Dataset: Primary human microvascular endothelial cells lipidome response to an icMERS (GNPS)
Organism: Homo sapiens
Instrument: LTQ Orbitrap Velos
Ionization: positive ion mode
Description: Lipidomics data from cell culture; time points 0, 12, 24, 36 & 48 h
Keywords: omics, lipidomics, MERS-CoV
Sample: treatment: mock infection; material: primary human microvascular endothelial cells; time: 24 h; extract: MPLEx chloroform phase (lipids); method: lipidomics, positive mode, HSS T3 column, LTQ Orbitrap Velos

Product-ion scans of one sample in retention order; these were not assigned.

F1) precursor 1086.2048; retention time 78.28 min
746.1950 15
835.6792 16
859.8298 12
957.3537 16
1034.5028 22
1052.2319 26
1064.6294 14
1069.3939 57
1070.3287 100
1078.2310 14

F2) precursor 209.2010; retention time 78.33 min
149.0473 100
167.0808 50
191.0860 70

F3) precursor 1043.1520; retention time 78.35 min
370.1874 4
576.7620 7
687.8937 7
734.3091 6
983.3798 14
1007.5141 7
1008.4049 13
1009.3224 8
1025.2279 67
1026.2078 100

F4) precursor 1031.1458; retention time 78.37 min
308.6898 9
713.9504 8
826.1270 9
956.2228 10
975.3955 9
996.1189 14
998.0961 7
1013.5795 83
1014.2679 100
1015.1403 12

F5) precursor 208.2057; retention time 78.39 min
207.1956 1
208.1468 1
208.1697 24
208.2061 100

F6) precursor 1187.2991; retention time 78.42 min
579.9597 10
1127.3961 19
1134.5361 10
1145.5488 13
1151.5560 27
1152.4283 34
1168.2834 16
1169.4736 100
1170.4338 37
1185.3483 13

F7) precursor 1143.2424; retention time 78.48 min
1126.2190 100

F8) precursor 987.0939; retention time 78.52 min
659.7981 4
687.5966 10
715.7771 4
969.3171 18
970.1938 100

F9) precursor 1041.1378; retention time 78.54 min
109.1014 7
137.1329 6
269.8972 4
409.2749 5
485.4129 4
731.0054 4
1041.1462 100

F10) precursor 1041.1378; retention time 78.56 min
772.9297 7
1006.3237 11
1023.3046 41
1024.3745 100

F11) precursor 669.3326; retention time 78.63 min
295.3320 91
311.3609 22
340.0935 45
550.8223 14
552.6869 40
608.9688 11
650.6295 10
651.6554 48
652.3085 100
652.9598 14

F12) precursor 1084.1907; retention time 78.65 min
1001.2934 5
1025.9111 5
1027.2380 8
1048.9261 7
1049.6536 5
1050.2795 14
1056.4656 5
1066.6224 7
1067.3329 45
1068.1859 100

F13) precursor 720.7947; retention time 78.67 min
338.4053 29
339.4111 4
352.4285 5
356.4152 5
566.6664 100
594.7307 5
632.7793 30
633.7784 8

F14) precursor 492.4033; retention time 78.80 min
224.0788 16
278.9999 15
434.4763 38
435.4170 19
436.2937 29
447.5084 25
456.5250 16
474.4218 100
475.5166 40
483.8873 34

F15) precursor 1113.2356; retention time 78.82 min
605.6631 8
845.3330 8
906.4666 9
1029.2471 11
1050.2979 8
1055.2377 8
1077.3932 12
1094.7078 27
1095.5983 72
1096.4445 100

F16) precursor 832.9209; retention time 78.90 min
124.9998 7
184.0735 100
282.3159 6
300.3261 94
328.3562 5
338.3784 44
832.9233 9

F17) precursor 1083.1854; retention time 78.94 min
562.8467 5
831.5641 5
855.1509 6
901.0751 5
985.2162 21
1025.4142 9
1047.1566 8
1048.3375 24
1065.3341 67
1066.3722 100

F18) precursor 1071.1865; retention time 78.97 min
715.7991 5
1052.9131 11
1054.1062 100

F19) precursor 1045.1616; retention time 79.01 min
690.9298 9
717.0336 13
743.8343 9
936.3563 9
984.9248 14
1010.6863 13
1026.6138 18
1027.3715 100
1028.2568 90
1036.0281 13

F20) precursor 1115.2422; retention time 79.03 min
225.1490 7
775.5111 7
863.6574 10
1027.9539 6
1056.1746 6
1071.4515 8
1079.4547 8
1080.3380 7
1097.2312 53
1098.2932 100

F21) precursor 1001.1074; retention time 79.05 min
309.2950 6
426.8530 7
678.7094 9
772.8569 6
901.0643 7
955.3623 6
964.0793 6
964.9925 9
983.3105 100
984.2427 88

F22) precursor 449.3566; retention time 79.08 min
85.1002 38
141.1255 95
142.1389 87
149.0481 13
289.1327 48
290.1912 94
291.2357 100
307.3539 13
308.2227 26
309.1996 41

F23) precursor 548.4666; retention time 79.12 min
306.2964 12
380.3638 8
462.9825 9
475.4864 14
489.5469 20
490.5062 56
504.4947 8
529.9769 10
530.6592 100
531.5720 51

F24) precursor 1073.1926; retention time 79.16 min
352.7218 8
746.7551 8
866.7851 9
974.5852 6
1029.3864 8
1037.0680 11
1037.8407 14
1054.0107 6
1055.5931 77
1056.3414 100

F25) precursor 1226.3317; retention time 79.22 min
605.6164 7
637.6480 7
1129.3092 8
1151.3419 8
1171.2678 8
1174.4976 6
1183.5361 9
1192.5532 10
1209.5061 55
1210.4929 100

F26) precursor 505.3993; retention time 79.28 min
227.2076 28
365.9243 23
411.4560 15
420.0620 23
445.9265 19
447.3205 12
478.5304 38
487.4627 100
488.2928 31
497.1438 54

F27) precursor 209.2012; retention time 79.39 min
139.1736 6
149.0843 100
167.0052 51
191.0393 79

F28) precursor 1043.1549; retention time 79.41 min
611.5231 4
1025.2087 57
1026.2478 100

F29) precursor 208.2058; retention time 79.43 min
207.1957 1
208.1472 1
208.1696 24
208.2060 100

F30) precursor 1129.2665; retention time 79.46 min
639.2593 23
827.4805 17
961.1526 14
1028.7032 16
1073.9644 18
1094.3763 27
1105.7147 16
1111.2533 62
1112.4117 92
1129.2800 100

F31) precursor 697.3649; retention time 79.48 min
305.3423 34
311.3155 21
323.3702 100
340.0811 29
580.8529 17
636.4080 6
639.5410 8
678.8382 24
679.8876 50
680.5267 72

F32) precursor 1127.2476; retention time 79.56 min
605.5835 8
999.3045 8
1008.4887 9
1029.4391 7
1065.2274 10
1067.5283 16
1091.2920 5
1092.4111 19
1109.2981 61
1110.2438 100

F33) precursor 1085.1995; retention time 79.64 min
356.4167 7
660.8550 6
902.7358 6
1007.4429 9
1022.9536 10
1039.4044 7
1049.3743 11
1050.3815 11
1067.3800 53
1068.3942 100

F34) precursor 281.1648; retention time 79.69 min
95.9080 10
149.0233 85
150.0268 100
151.0276 93
223.9210 10
223.9403 10
241.9892 33
247.9066 9

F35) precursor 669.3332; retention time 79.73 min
277.3470 10
295.3576 95
340.0648 33
369.3831 11
550.9485 16
552.6379 48
639.7238 8
650.7710 12
652.1523 100
652.9017 9

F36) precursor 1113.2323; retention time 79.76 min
1094.1530 9
1095.4279 43
1096.3105 100

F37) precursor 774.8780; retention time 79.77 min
774.5195 1
774.5815 1
774.8797 100
775.0981 1
775.1612 1
775.2260 1
775.2920 1
775.3575 1

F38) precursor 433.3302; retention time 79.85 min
85.0985 44
127.1171 73
149.0486 17
275.0780 89
289.1073 100
293.1643 36
307.2936 33
415.3489 5
416.3627 8

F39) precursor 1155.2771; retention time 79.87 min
289.0383 35
517.6051 20
577.6633 30
1022.7151 25
1097.4011 20
1101.6580 19
1114.3866 19
1119.9194 22
1137.1403 55
1138.2003 100

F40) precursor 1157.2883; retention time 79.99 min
940.0206 24
957.7739 28
1001.6151 23
1039.3553 25
1061.1111 24
1116.3843 50
1121.4231 25
1122.1335 22
1139.5225 100
1140.3999 77

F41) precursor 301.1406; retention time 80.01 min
93.9274 1
237.0876 1
240.2323 3
245.0776 1
277.8237 1
279.8360 1
282.3167 1
301.1412 100

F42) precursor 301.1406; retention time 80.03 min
97.1155 9
214.7788 10
217.1837 6
240.1504 100
241.0831 32
243.2007 8
245.1231 7
272.2624 7
283.2085 60
284.1798 15

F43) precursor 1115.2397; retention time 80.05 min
582.7404 11
683.1013 13
811.6407 9
863.6083 13
986.0276 11
994.3442 8
1071.0575 10
1097.0581 31
1097.8071 35
1098.4655 100

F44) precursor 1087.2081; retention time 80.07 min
325.2249 17
538.8141 10
805.6155 18
933.1583 14
933.9553 9
1034.9894 15
1056.5636 9
1068.5118 20
1069.4014 78
1070.3405 100

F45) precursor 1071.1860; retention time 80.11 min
1036.3442 6
1037.9175 5
1053.6368 22
1054.2949 100

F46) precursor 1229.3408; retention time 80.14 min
1212.3273 100

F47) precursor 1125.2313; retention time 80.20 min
109.1008 9
201.1526 7
245.1001 7
310.9818 7
555.9417 7
673.6440 8
709.9699 8
1040.1714 7
1111.9744 7
1125.2375 100

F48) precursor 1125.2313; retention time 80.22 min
377.6782 8
562.8115 6
1063.9369 9
1089.2932 12
1090.4335 60
1091.3474 7
1096.6029 6
1106.8450 12
1107.7321 72
1108.4476 100

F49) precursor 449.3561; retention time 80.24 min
141.1398 92
142.1552 85
143.1378 22
289.1632 46
290.2018 94
291.2316 100
307.2207 15
308.2286 46
309.2600 54
431.4299 17

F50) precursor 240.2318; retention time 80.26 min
100.1163 79
169.1434 37
180.2007 85
181.0963 57
182.0101 100
192.1473 14
194.1733 52
207.1496 12
222.2248 55
223.2555 70

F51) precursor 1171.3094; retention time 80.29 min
541.5276 9
919.6960 12
975.4749 9
985.6401 9
1030.7882 13
1118.2736 14
1135.3862 9
1153.3488 56
1154.4850 34
1171.3201 100

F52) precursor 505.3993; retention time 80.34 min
110.9945 41
281.0907 29
283.2574 29
431.6598 28
444.9196 31
445.7665 48
447.3973 65
487.5897 100
488.5039 65
497.3566 76

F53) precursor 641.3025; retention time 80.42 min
167.2020 5
267.3364 67
340.0948 28
524.6307 7
581.4811 12
584.9816 6
622.5015 10
623.5482 50
624.4504 100

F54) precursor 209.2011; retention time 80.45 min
139.1788 9
148.9760 100
167.0701 46
167.9925 4
191.0867 87

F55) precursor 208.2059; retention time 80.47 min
208.1355 1
208.1471 1
208.1696 23
208.2061 100
208.2380 1

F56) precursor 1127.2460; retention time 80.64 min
243.0831 5
504.4801 10
567.5419 5
871.8501 6
1074.7883 7
1083.4851 5
1091.2150 5
1092.5691 17
1109.4799 72
1110.5696 100

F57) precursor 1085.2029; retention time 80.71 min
521.3262 6
758.0844 5
844.9517 6
847.6414 5
937.4925 5
1025.0031 5
1026.1012 6
1067.5948 17
1068.2949 100
1076.9060 6

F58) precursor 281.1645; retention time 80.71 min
123.1169 10
149.0234 53
149.9384 11
150.0270 100
151.0283 73
203.0954 9
241.9888 14
246.2303 15
276.8836 9
281.1638 18

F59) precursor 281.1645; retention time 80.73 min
149.1677 11
150.0914 10
151.0824 16
205.1904 17
206.1231 42
207.0913 100
245.2944 4
264.2279 5

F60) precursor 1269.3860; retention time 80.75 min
1234.5934 5
1251.8383 20
1252.5669 100

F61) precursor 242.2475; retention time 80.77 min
143.1192 47
178.0394 4
182.0090 85
183.0422 22
184.1997 100
200.1271 11
200.9443 4
224.2571 20

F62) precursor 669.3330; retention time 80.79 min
283.2771 5
295.3310 94
340.0885 40
534.8687 10
550.9022 7
552.8282 37
606.8560 5
650.8089 16
652.3334 100
652.9456 6

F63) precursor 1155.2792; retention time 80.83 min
363.3359 11
379.0848 9
578.2979 6
639.1168 7
660.7603 8
893.5363 14
1092.2811 6
1119.6755 8
1137.3617 61
1138.4034 100

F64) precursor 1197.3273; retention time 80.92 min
846.9078 23
1064.5286 19
1071.1161 15
1084.4257 17
1146.5109 18
1161.3712 24
1167.5098 28
1178.7485 25
1179.4441 100
1180.3915 74

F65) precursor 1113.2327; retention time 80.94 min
1095.4167 21
1096.3010 100

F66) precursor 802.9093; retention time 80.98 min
802.5485 1
802.6194 1
802.9112 100
803.1412 1
803.2027 1
803.2687 1
803.3383 1
803.4069 1

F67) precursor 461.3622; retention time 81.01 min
85.1026 47
141.0976 86
148.9971 13
155.1440 62
289.0964 100
303.0746 95
307.1672 48
321.1802 31
443.4591 4

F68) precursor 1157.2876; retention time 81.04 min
291.0989 12
461.7548 19
552.8150 17
761.8438 13
905.7696 21
995.0237 9
1051.7711 21
1121.7671 19
1139.5256 100
1140.4272 21

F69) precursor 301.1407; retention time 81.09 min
187.1819 13
217.2287 14
225.1193 14
240.2213 100
241.0785 28
245.1741 22
255.1255 30
259.0433 14
283.2834 77
284.1279 39

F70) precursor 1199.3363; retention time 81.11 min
468.4969 12
590.7037 33
755.7109 13
781.7834 21
961.0952 15
1153.5239 32
1159.4027 29
1168.3362 17
1181.5419 17
1182.5253 100

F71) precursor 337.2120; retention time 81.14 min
151.1823 24
184.1637 11
205.1759 17
221.2195 11
245.9566 14
263.3019 50
275.3191 16
279.3375 16
319.3863 100
320.3966 12

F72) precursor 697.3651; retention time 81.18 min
305.3247 11
311.3833 14
323.3865 100
340.0755 23
580.7056 66
599.5894 17
639.5129 16
678.7535 15
679.6722 46
680.3868 71

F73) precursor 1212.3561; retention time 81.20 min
515.6167 34
532.6276 43
696.9181 32
999.8455 63
1100.8109 27
1139.2252 49
1158.3070 43
1195.5298 94
1196.3374 100
1197.1399 84

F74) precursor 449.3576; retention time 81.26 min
85.1142 36
100.1320 18
141.1446 100
142.1369 68
143.1902 23
289.2323 39
290.1763 92
291.1788 91
308.2556 37
309.2508 50

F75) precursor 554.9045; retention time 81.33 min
296.3691 5
354.3926 7
536.6495 33
537.8873 100

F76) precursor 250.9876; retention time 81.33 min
223.9769 22
241.9875 100
250.9878 92

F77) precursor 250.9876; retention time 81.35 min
100.0937 17
123.1405 46
149.1970 29
174.9778 55
176.0518 38
190.9821 100
209.2133 56
215.2599 27
219.1786 13
234.2177 18

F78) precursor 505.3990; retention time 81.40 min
211.1078 13
385.0415 14
393.2980 51
403.2664 16
445.3008 31
447.4436 23
460.4858 13
477.2126 13
487.4992 100
488.5782 35

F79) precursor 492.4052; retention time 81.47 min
282.2886 19
391.3964 16
432.2618 25
434.2346 35
436.0872 17
447.4222 77
450.4197 30
474.5189 100
475.4488 67
483.7953 52

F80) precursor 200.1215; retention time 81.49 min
72.9651 14
98.0440 22
116.0214 11
128.0523 11
130.1200 10
140.1124 85
141.0526 11
154.1932 53
159.1269 15
183.1136 100

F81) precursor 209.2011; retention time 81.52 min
139.2179 8
149.0080 100
167.0124 44
182.2371 6
191.0329 69

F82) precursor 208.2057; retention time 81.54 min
207.1953 1
208.1009 1
208.1365 1
208.1695 22
208.2060 100
208.2456 1
208.2550 1

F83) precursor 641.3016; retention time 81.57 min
243.1694 6
267.2607 82
339.8719 49
397.3888 6
524.7908 17
583.4711 14
606.6769 6
622.8480 10
623.8349 70
624.4688 100

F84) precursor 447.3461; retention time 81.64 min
85.1222 26
99.0916 21
141.1284 90
149.0023 7
289.1024 100
307.1592 33

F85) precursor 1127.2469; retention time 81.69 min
378.3706 9
571.5950 5
740.6016 5
1039.0723 5
1067.2554 15
1078.6909 6
1091.3687 7
1092.3430 6
1109.3660 39
1110.2473 100

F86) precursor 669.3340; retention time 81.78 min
277.3328 12
295.3175 100
339.9868 32
379.4310 11
436.1686 10
534.9566 12
552.7110 72
650.9372 24
651.8514 51
652.4568 86

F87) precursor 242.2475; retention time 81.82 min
130.1470 4
143.1331 82
164.1598 6
182.0932 100
183.0872 25
196.2343 42
200.0774 27
212.2042 9
224.2774 24

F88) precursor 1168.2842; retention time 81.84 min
352.4197 13
474.6561 20
485.2802 11
561.6007 15
781.3779 32
1117.3048 23
1134.3029 24
1135.4791 11
1151.4530 100
1152.5436 69

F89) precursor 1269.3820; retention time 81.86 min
1251.5958 11
1252.4872 100

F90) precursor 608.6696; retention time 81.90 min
296.3148 22
352.3913 29
353.4216 8
552.3521 5
590.7194 100
591.6992 57

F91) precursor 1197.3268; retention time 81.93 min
267.1576 18
300.3427 30
306.0785 25
323.3545 23
627.6846 20
838.1888 29
882.9547 27
1151.3500 51
1179.5328 77
1180.5045 100

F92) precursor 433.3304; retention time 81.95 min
127.1310 80
141.1652 81
149.0592 32
167.0979 4
275.1046 96
289.1344 100
293.1804 33
307.1827 21
321.0799 8
416.2775 6

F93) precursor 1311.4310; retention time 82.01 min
1293.6678 9
1294.5554 100

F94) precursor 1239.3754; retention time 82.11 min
490.5995 48
561.4907 74
664.7728 53
878.9313 34
1011.2603 41
1152.0692 48
1196.2281 92
1204.6116 46
1221.5531 52
1222.5302 100

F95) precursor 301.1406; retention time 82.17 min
189.1685 10
198.0989 8
227.1627 9
240.1544 100
240.9819 41
245.1074 21
255.2074 12
259.7823 15
283.3471 43
284.2544 25

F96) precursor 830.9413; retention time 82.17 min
184.0735 1
830.9420 100

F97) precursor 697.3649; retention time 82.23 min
305.3555 16
311.3741 26
323.3021 100
340.0577 40
566.7476 11
573.5444 19
580.6981 45
678.9318 22
679.7207 31
680.4998 69

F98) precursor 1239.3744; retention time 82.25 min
397.3128 8
988.6791 12
1035.9581 17
1156.5646 19
1178.4685 9
1188.3647 18
1199.6198 12
1207.3663 8
1223.4241 100
1224.6099 75

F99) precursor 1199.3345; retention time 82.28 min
1054.8844 44
1102.3916 43
1139.2627 68
1141.9574 57
1153.6550 50
1155.4734 42
1156.6997 45
1180.8983 76
1181.6315 61
1182.5557 100

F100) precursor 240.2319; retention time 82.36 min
100.0332 70
152.1240 32
169.2124 44
178.1533 23
180.2172 100
181.1112 90
182.0276 47
206.2493 38
207.2431 25
222.2724 77

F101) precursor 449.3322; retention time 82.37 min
99.1285 27
141.1162 100
142.1316 66
143.1776 17
289.1370 39
290.1942 83
291.1844 73
308.2381 21
309.2930 39
431.5204 11

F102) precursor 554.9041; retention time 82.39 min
298.3517 8
497.5314 4
536.6901 31
537.9807 100

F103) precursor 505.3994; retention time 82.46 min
332.2727 24
379.0627 16
417.3107 35
431.2620 16
447.3039 23
469.6971 28
487.2737 89
488.1562 84
488.9507 22
496.7831 100

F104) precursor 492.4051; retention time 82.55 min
114.9611 17
181.0789 13
335.2423 13
407.2525 21
432.2665 23
434.3932 38
436.4156 15
447.2932 100
474.3589 36
475.3669 60

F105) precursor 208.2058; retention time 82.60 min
207.1952 1
208.1363 1
208.1696 22
208.2061 100
208.2464 1

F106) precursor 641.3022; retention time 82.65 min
227.2157 8
283.2928 5
329.1811 5
340.0683 20
524.5813 20
555.7579 5
623.5289 53
624.4091 100

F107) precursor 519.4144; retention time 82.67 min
281.3387 22
407.2994 33
444.9634 38
461.3287 100
463.5284 23
478.2546 31
491.5229 20
501.4364 57
502.3451 41
511.4397 20

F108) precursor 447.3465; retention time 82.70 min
85.1079 31
99.0936 21
141.1250 87
149.0100 7
289.1243 100
307.1876 38

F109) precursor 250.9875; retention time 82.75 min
223.9769 18
241.9876 90
250.9878 100

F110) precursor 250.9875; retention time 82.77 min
97.0935 7
123.0541 25
129.0812 13
177.0229 8
181.2301 18
192.2474 12
223.0632 8
232.2811 13
233.2496 100
234.2358 24

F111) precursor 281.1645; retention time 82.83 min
149.0601 11
150.1243 13
151.0701 18
205.1176 22
206.1286 44
207.0773 100
263.2652 11

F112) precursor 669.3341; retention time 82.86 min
277.3016 13
283.2970 7
295.3215 55
340.0131 17
551.0461 8
552.5735 37
606.7559 6
609.3508 6
650.5485 15
652.2479 100

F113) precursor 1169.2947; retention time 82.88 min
776.8800 21
788.7434 28
1009.9633 18
1048.4728 25
1117.2820 33
1140.1639 26
1141.3873 18
1151.2126 100
1152.3135 96
1152.9697 66

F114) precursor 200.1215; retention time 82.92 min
114.1556 19
123.1181 20
126.1592 32
140.9512 16
142.1852 14
154.1956 64
158.1472 20
159.0950 54
182.1337 100
183.1570 76

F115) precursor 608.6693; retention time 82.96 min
590.7770 100
591.7787 55

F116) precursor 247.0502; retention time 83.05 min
124.0899 55
135.1613 4
186.9964 100
205.0750 8
229.1635 11
230.0903 15

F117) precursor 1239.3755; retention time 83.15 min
407.0937 14
485.8257 21
617.0255 18
1021.3629 13
1054.8021 12
1184.2806 26
1206.6248 34
1208.2510 17
1222.4352 100
1223.7305 63

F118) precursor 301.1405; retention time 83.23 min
143.0115 8
155.0551 12
171.1802 6
240.3048 100
241.2301 23
244.8603 11
269.0523 10
282.3073 8
283.3158 51
284.3426 21
